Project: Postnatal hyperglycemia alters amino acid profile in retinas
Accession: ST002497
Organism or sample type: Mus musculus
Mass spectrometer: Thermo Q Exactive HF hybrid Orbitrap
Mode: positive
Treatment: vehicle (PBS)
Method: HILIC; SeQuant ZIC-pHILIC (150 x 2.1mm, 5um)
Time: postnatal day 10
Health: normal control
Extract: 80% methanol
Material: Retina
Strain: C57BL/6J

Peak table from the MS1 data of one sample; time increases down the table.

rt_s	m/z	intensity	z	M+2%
405	215.0939	3.3e4	-	-
405	213.0934	3.1e4	-	-
405	734.5687	3.1e4	-	-
405	163.0792	3.0e4	-	-
405	121.0649	3.0e4	-	-
405	315.1579	2.5e4	-	-
405	93.0704	2.5e4	-	-
407	124.0853	1.0e5	-	-
407	91.0548	9.7e4	-	-
407	144.0653	8.1e4	-	-
407	269.0738	7.9e4	-	-
407	148.0392	6.8e4	-	-
407	341.1555	4.6e4	-	-
407	159.1126	3.6e4	-	-
407	441.0892	2.8e4	-	-
407	115.0585	2.5e4	-	-
407	102.0468	2.4e4	-	-
407	226.0236	2.2e4	-	-
407	760.5843	2.1e4	-	-
408	149.0596	2.6e5	-	-
408	276.1800	1.4e5	1	-
408	217.1396	1.3e5	-	-
408	331.1282	8.8e4	-	-
408	114.0728	7.7e4	-	-
408	188.0315	7.6e4	-	-
408	387.2008	6.3e4	-	-
408	341.1918	5.7e4	-	-
408	222.8113	4.3e4	-	-
408	404.2173	4.3e4	-	-
408	174.1065	4.3e4	-	-
408	231.1700	3.9e4	-	-
408	227.1386	3.8e4	-	-
408	294.1542	3.6e4	-	-
408	363.1736	3.5e4	-	-
408	594.1985	3.3e4	-	-
408	105.0702	2.8e4	-	-
408	353.4326	2.8e4	-	-
408	730.4336	2.7e4	-	-
408	584.1714	2.7e4	-	-
408	157.0800	2.6e4	-	-
